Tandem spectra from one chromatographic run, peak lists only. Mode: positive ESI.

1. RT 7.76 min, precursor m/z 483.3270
strong (>30%): 483.3336 481.3518
medium (5-30%): 206.1178 207.0404 404.2274 200.1288 185.1389 255.2304 436.3910 126.0979 423.2068 291.2218 448.9992 214.8161 267.2698 439.2795 203.1309 323.1566

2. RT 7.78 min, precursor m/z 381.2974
strong (>30%): 381.3003
medium (5-30%): 338.3432 371.8198 173.0337 321.2763 278.0639 303.3088 195.1203 233.2270 131.0835 254.2435 361.3128

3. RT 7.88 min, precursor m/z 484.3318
strong (>30%): 311.2931
medium (5-30%): 312.2962 482.3945 89.0593 227.2030 327.2056 232.1263 171.1400 213.9805 466.3661 422.3946 219.1124 394.1606 480.9333 239.1521 408.2644
weak (<5%): 307.1890 321.2418

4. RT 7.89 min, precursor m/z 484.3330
strong (>30%): 311.2946
medium (5-30%): 312.2962 482.3993 97.1023 89.0612 112.1191 123.1236 109.0984
weak (<5%): 116.1173 166.0689 204.1317 195.1278

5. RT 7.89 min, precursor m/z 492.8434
strong (>30%): 311.2942
medium (5-30%): 133.0863 89.0584 312.2957
weak (<5%): 95.0848 177.1148

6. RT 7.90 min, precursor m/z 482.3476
strong (>30%): 311.2954
medium (5-30%): 312.2974 95.0845 480.2976 206.1165 89.0583 133.0875 480.8014 145.0787 311.2492 267.2770
weak (<5%): 134.0904 177.1163 360.2706 441.0608

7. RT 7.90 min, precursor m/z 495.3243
strong (>30%): 495.3231 311.2954
medium (5-30%): 312.2984 133.0848 177.1117 89.0598
weak (<5%): 221.1394 178.1177 155.0984 313.3057 267.2688

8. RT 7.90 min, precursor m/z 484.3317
strong (>30%): 311.2955 312.2991
medium (5-30%): 89.0592 144.0772 313.3061 95.0843 482.4005 481.2475
weak (<5%): 85.1021 166.0908 267.2710 188.1114

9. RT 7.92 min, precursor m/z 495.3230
strong (>30%): 495.3223
medium (5-30%): 311.2945 312.2982 89.0608
weak (<5%): 177.1115 133.0855 313.2962 492.8205 95.0869 227.2073 175.0995 141.9720 243.1773 237.1393 80.0571 311.2279

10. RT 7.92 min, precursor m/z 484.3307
strong (>30%): 311.2937
medium (5-30%): 312.3014 267.2668 87.0434
weak (<5%): 481.2731 481.3449 89.0588 95.0870 484.3248

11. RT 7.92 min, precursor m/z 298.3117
strong (>30%): 298.3127
medium (5-30%): 256.2633 182.0740 155.1403
weak (<5%): 256.2170 135.1196 221.0605

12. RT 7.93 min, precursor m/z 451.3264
strong (>30%): 311.2949
medium (5-30%): 133.0840 312.2986 89.0587 95.0836 267.2691 177.1161 219.1308 84.0891
weak (<5%): 121.1515 199.1277 310.1784 137.1302 179.1183 227.2046

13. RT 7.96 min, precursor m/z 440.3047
strong (>30%): 311.2950 203.1451
medium (5-30%): 267.2693 317.1715 226.1071 420.3830 151.1469 228.2128 268.2634 98.1086 311.1563 312.3054 215.1816 156.1196 438.2524

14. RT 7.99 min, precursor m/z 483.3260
strong (>30%): 483.3300
medium (5-30%): 481.3505 363.8109 266.2881 87.0438 222.1478 153.1682 209.1328 287.8972 311.2754 394.3534
weak (<5%): 480.4050 161.0974 323.1765 406.3077 423.1947

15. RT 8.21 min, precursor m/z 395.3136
strong (>30%): 395.3106
medium (5-30%): 296.2964 392.3071 375.3690 393.3045 169.0442 140.1016 307.1591 364.3288

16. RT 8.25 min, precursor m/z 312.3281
strong (>30%): 312.3279
medium (5-30%): 310.3119 253.1137 95.0869 288.1238 254.2382 123.1140 293.2124
weak (<5%): 114.0812 95.0160 189.0744 293.3039 275.2742 153.1266

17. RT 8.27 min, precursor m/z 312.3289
strong (>30%): 312.3244
medium (5-30%): 310.3308 296.2505 93.0690 191.1814 293.2173 186.1016 227.1216 119.0853 155.0735 162.8931 276.1908

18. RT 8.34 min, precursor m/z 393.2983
strong (>30%): 393.3000 149.0233
medium (5-30%): 167.0311 150.0254
weak (<5%): 149.1286 193.1669 391.2053 109.0985 110.1051 205.1938 376.3642 223.1667 282.1747

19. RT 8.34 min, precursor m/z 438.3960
strong (>30%): 154.1225 98.9828 438.3976
medium (5-30%): 155.1286 116.9916

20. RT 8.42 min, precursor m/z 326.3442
strong (>30%): 326.3416
medium (5-30%): 271.2459
weak (<5%): 83.0854 81.0689 286.9733 306.3345 284.2822 285.2820

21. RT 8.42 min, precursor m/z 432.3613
strong (>30%): 98.9836
medium (5-30%): 164.0841 191.1052 267.1712 189.0871 197.0082 89.0619 192.1068 404.3563 210.0192 137.0969 211.9869 180.9773 311.2962 349.1904 430.2814 157.1249 198.9774

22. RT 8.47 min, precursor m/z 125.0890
strong (>30%): 125.0860 83.0616

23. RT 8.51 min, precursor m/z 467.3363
strong (>30%): 467.3370
medium (5-30%): 341.8651 89.0587 341.2851 300.0831 172.1128
weak (<5%): 227.2036 317.8728 447.3709 126.0222 284.8206 189.1673 421.3594 177.1278 240.1550 183.1812 385.2558 464.3643

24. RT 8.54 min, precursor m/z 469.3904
strong (>30%): 469.3850
medium (5-30%): 417.3437 466.3865 121.1034 427.2779
weak (<5%): 283.1625 422.7412 467.3287 154.9824 467.5443 167.1443 377.2699 466.5596 171.0099 203.1220 467.2255 264.2641 407.2350

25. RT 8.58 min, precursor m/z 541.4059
strong (>30%): 541.4114 538.4584
medium (5-30%): 539.4804 87.0430 538.5421 281.2946 481.3979 283.2826 232.1695 365.0876 429.0494 284.2811 308.2012 310.2350 117.0887 353.2180 371.1093 81.0319

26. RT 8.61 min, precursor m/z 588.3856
strong (>30%): 588.3873
medium (5-30%): 558.0145 586.0498 227.1997 117.0928 311.2948 586.4084 393.9600 171.1423 267.9424 245.9340 352.2710 115.1174 585.3933 87.0424
weak (<5%): 271.9324 274.9364 400.7841

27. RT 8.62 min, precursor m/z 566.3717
strong (>30%): 566.3736 227.2006
medium (5-30%): 282.2811 283.2802 564.3864 327.3395 310.3132 299.3076 133.0844 563.8910 117.0551
weak (<5%): 551.4461 255.2340 485.1942 309.3269 195.1221 310.2118 323.2778

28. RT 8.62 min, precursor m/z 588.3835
strong (>30%): 588.3862 586.0452 558.0181
medium (5-30%): 173.1541 117.0945 255.2371 87.0425 175.1342 311.2910 227.2010 585.3898 176.1320 283.2763 191.1251 101.0978 476.0071 210.9211 159.1369

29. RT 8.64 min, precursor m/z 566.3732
strong (>30%): 566.3768
medium (5-30%): 310.3105 227.2001 282.2809 309.3259 199.1658 563.3342 283.2738 345.9274 563.5029 564.3799 275.1911
weak (<5%): 169.1580 131.0676 299.2952 564.3174 312.3150 546.3777

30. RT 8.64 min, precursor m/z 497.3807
strong (>30%): 497.3851
medium (5-30%): 98.9848 87.0447 261.1570 355.2962 199.0702 308.0471 126.0925 399.1796 493.8287 153.0056 201.1765 473.3949 494.1534 237.0894 460.8154 147.0981 212.1090

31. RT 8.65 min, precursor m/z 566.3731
strong (>30%): 566.3693
medium (5-30%): 310.3073 227.2038 282.2817 564.4953 181.0568 384.2920 563.2961 311.3116 555.2634 307.3126 309.3356
weak (<5%): 283.2724 315.2904 553.2819 86.1031 278.9017 387.2359

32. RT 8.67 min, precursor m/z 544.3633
strong (>30%): 544.3604 227.1969
medium (5-30%): 227.1792 81.0303 124.0858 542.3768 541.3711 399.2353 108.0731 83.0488 177.1012 175.1315 275.2133 384.2896 541.5383 541.8694 115.0768 219.1121

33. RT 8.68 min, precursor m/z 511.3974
strong (>30%): 511.3916 508.5439
medium (5-30%): 509.5497 227.1978 256.2640 509.4975 137.1093 275.2054 412.4030 508.3751 283.2722 98.9845 215.1492
weak (<5%): 170.0947 285.1749 405.3841 427.2880 446.7965

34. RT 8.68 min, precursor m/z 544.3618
strong (>30%): 544.3607
medium (5-30%): 117.0915 227.2054 541.3876 99.0791 274.6929 121.1016 183.1731 494.0018 312.1867 503.3200 532.9987 183.0536 233.1723 339.1673 542.4729 192.9101 288.0805

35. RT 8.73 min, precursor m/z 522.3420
strong (>30%): 522.3473 227.1982 270.3121
medium (5-30%): 98.9826 102.0637 284.2679 284.9984 459.2137 456.9894 277.7999 283.2554 195.1169 460.8155 496.8272 503.3945 430.3649 236.0773 261.2533

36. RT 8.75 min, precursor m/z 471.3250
strong (>30%): 256.9709 415.2491 123.0157 108.0872 397.1737 442.7710 134.1066 384.7428 468.9973

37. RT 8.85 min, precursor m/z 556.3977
strong (>30%): 175.1321 117.0903 186.1292 233.1746 554.4236
medium (5-30%): 371.2360 99.0789 215.1451 81.0314 313.2083 509.4014 176.1395 84.0454 157.1266 137.1074 241.1630 115.0746 119.0669

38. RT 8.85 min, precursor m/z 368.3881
strong (>30%): 368.3908
medium (5-30%): 366.3701 183.1898 81.0677 310.2971 83.0860 116.1058 205.1179 268.9727
weak (<5%): 284.2938

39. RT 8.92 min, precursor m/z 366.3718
strong (>30%): 366.3679
medium (5-30%): 349.3295 254.2421 118.0976 99.0819 364.3513 97.1012 114.1080 184.1891 81.0715 227.2027 263.1043 123.1148 135.0852 212.2018 100.0740 337.2939 217.1561

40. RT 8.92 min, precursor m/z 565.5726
strong (>30%): 565.5646 282.2812 310.3084
medium (5-30%): 281.2961 311.3141 562.3381 309.3246 327.3306 283.2816 117.0899 299.3103 291.2194 525.7008 186.0431 563.4387 244.1828 90.0541 161.1146

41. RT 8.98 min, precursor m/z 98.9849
strong (>30%): 98.9848
medium (5-30%): 98.0705 99.0818

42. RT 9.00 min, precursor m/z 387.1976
strong (>30%): 387.1985
medium (5-30%): 385.2536 385.2899 341.1958 254.0908 222.0663 283.1524 339.3625 384.4745 135.1167 247.1237
weak (<5%): 351.1021 241.1958 344.2223

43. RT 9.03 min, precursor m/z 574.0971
strong (>30%): 117.0907 572.0309 175.1375
medium (5-30%): 233.1760 81.0295 186.1265 240.8421 572.3625 87.0494 99.0831 291.2119 235.1612 259.9528 206.1403 195.8078 446.2897 572.4296 76.0737

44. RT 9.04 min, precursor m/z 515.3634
strong (>30%): 98.9846 513.3228 251.0446 512.4951
medium (5-30%): 176.9555 457.3294 171.0132 283.0263 290.8239 436.3629 291.8229 312.3006 469.3168 510.7650 455.3469 479.4507 513.3854 513.5126

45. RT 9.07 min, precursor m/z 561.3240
strong (>30%): 310.3110 282.2794
medium (5-30%): 281.2952 327.3392 309.3268 299.3063 561.3282 559.3827 311.3181

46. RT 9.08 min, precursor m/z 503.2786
strong (>30%): 503.2833
medium (5-30%): 457.2881 121.0976 231.9452 191.1277 327.8224 500.3305 97.0978 147.0582 501.3995 412.2793 475.3012 501.3406 501.4567 175.1352 386.2573

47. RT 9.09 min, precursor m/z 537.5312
strong (>30%): 282.2790
medium (5-30%): 537.5369 87.0446 283.2797 299.3083 535.3965 256.2626 284.2897 225.0424 429.3708 281.3006 255.2253 300.3134 327.3410 305.2233 204.9083 135.1144 184.0650

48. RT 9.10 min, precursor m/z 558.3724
strong (>30%): 124.0873 558.3752 556.4201 503.3210 555.4416
medium (5-30%): 255.2343 203.1303 555.3454 133.0858 190.9004 377.7489 262.1781 168.0567 419.3944 555.2724 372.2105 492.3321 536.3743

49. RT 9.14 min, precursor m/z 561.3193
strong (>30%): 310.3112 282.2786
medium (5-30%): 561.3205 559.3792 299.3096 309.3289 327.3352 281.2956 311.3102
weak (<5%): 124.0864 283.2861

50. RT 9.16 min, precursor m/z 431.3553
strong (>30%): 98.9841
medium (5-30%): 431.3504 167.0719 429.2665 85.1008 116.9930
weak (<5%): 203.1154 429.3231 165.0910 79.0514 229.1926 137.0666 151.0808

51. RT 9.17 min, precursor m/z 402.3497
strong (>30%): 402.3522
medium (5-30%): 177.0951 137.0610 136.0507 138.0682 388.7695 400.2996 131.0831 149.0852 121.0708 151.0724 213.2440 291.3094 183.0612 218.9739 244.8365 150.0668 235.0582

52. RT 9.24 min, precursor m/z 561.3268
strong (>30%): 310.3109 559.3785 282.2807 561.3304
medium (5-30%): 124.0872 559.5122 299.3058 87.0428 327.3334 559.4747 309.2932 558.9032 281.2987 558.8068 183.9036 311.3115 208.9186 515.3093

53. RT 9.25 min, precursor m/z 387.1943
strong (>30%): 387.1990
medium (5-30%): 385.2658 205.2008 339.3387 341.2040 147.0434
weak (<5%): 358.1216 283.1475 137.0950 271.1157

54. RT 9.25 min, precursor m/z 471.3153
strong (>30%): 243.1582 468.3370 148.1117 402.1032 328.9665 426.2797 447.3667 391.3382 468.4196 171.0744 469.3120 161.1303 451.3353 469.2097 299.0861

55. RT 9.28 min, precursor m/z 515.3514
strong (>30%): 515.3511
medium (5-30%): 84.0462 267.1749 98.9828 176.9602 513.3234 495.3444 111.0408 337.2068 435.3839 190.9068 284.2982 175.1002 371.1632 256.2676 512.3736 181.9282 228.2092

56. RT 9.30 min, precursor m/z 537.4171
strong (>30%): 282.2824 537.4112
medium (5-30%): 283.2779 117.0909 535.3392 299.3151 87.0409 98.9841 371.1585 214.1373 281.3013 198.9090 312.1631 383.2248 255.2412 231.1176 515.5950 291.0353

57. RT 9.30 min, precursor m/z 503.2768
strong (>30%): 457.2731 501.3361 501.1760 109.0275 84.0432 231.1742 458.2697
medium (5-30%): 399.2305 487.1061 413.3235 162.9072

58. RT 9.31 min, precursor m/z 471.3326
strong (>30%): 471.3274
medium (5-30%): 469.3203 153.0086 160.1237 140.9596 166.0849 365.2876 178.0690 170.8875 363.1653
weak (<5%): 468.2973

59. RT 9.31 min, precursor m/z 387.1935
strong (>30%): 387.1982 385.2553
medium (5-30%): 385.2879 339.3503 341.1704 219.0742 300.0605 339.2021 161.1307 350.4044 283.1563 347.1942 358.2105 297.0869 385.1523 331.0622 342.2083
weak (<5%): 284.0859

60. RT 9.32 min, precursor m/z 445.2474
strong (>30%): 443.2930 443.3309
medium (5-30%): 175.1102 399.0316 149.0191 277.3050 219.1336 210.0112 187.0869 157.0899 357.0979 337.1823

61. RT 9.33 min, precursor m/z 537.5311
strong (>30%): 282.2800 537.5372 281.3007
medium (5-30%): 256.2653 283.2846 535.3339 120.0827 299.3029 535.3850 278.8374 117.0928 355.0746 282.1593 479.5373 115.0800 285.0033 255.2282 256.2953

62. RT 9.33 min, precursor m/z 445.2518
strong (>30%): 443.3266 399.2331 225.0453 290.2483 192.1439 359.0271
medium (5-30%): 324.9872 140.0408 400.1743 101.0946 429.3811 177.1153 83.0856 128.0478 354.2256 443.1226 223.0612 402.3798

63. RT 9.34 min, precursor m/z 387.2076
strong (>30%): 385.2534 385.2909 265.1834 385.3471 244.1966 109.0975 339.3401
medium (5-30%): 81.0689 95.0728 258.3068 140.1194 311.3360 95.0138

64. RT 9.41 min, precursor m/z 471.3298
strong (>30%): 471.3283
medium (5-30%): 469.3263 176.1051 102.1284 99.0787
weak (<5%): 177.1066 207.2083 414.3984 416.3226 389.1191 328.0355 307.1019 423.3285 469.1874 427.2683 468.3811 469.3733

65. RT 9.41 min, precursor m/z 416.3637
strong (>30%): 151.0744 416.3659 191.1053
medium (5-30%): 150.0682 119.0885 152.0773 123.0787 192.1131 201.1673 188.9120 136.0771 157.1054 177.0755 181.1002 205.1220 295.1193 120.0866 135.0782

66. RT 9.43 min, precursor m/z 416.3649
strong (>30%): 416.3654 151.0750
medium (5-30%): 150.0659 191.1070 163.0749 119.0832 205.1268 152.0814 414.3020
weak (<5%): 205.1449 122.0697 362.0439 358.2899 117.0553 241.0638 397.2267

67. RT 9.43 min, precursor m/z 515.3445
strong (>30%): 84.0443 494.4991 78.0386 98.9832 113.1313 513.5148 122.0774 512.5191 88.0730 252.2693 284.2748 498.4927 242.2525 256.2633 317.9132 304.0680 190.8952 215.1798

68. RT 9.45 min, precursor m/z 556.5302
strong (>30%): 556.5364 553.8482 554.4374 124.0842 87.0452 539.5281 266.2886 553.3577 538.5143 554.3376 133.0840
medium (5-30%): 416.3628 285.2967 536.5057 554.8818 520.5164 135.1037 198.0168

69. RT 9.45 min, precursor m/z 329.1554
strong (>30%): 329.1593
medium (5-30%): 149.1328 327.2617 109.0987 114.0478 327.1828 313.1782 284.8160 111.0051 312.0732

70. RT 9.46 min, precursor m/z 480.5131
strong (>30%): 480.5179
medium (5-30%): 98.9856 311.1362 478.3293 307.0931 174.1261 181.1937 465.3769 175.1320 365.1624 142.9362 255.1609 261.1554 254.9886
weak (<5%): 87.0417 194.1200 299.3068 466.3957

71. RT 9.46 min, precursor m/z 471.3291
strong (>30%): 471.3309
medium (5-30%): 389.0328 160.0619 189.1268 270.2249 451.3018 251.0435 451.3723
weak (<5%): 423.2589 469.4409 468.2427 469.2534 316.9861 349.0419

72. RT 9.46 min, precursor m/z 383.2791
strong (>30%): 383.2805
medium (5-30%): 338.3390 213.1558 140.0679 164.8981 381.2722
weak (<5%): 145.0863 128.1056 271.0955 327.2504 301.2937

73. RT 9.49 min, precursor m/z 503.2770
strong (>30%): 457.2745 501.3494 500.3217 500.3829 453.3885 399.2354 203.1816 143.1634 282.3465 480.7979 378.3790 501.2403 485.3900 311.3043 363.0886 458.2739
medium (5-30%): 337.1955 168.0723

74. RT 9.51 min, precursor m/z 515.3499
strong (>30%): 515.3542
medium (5-30%): 512.4907 256.2689 513.3569 183.0858 352.2477 167.0790 145.0078 512.3805 221.0473 290.8355 173.0949 97.0977
weak (<5%): 98.9827 212.1034 185.1118 192.9040 319.3175

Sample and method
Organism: Homo sapiens
Acquired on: maXis impact HD
Run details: material: stool (fecal swab); method: reverse-phase C18 LC-MS, maXis Impact HD qTOF; extract: 90% ethanol-water
Project: American Gut Phase 1 - Metabolomics
Tags: human, stool, fecal, metabolome
MassIVE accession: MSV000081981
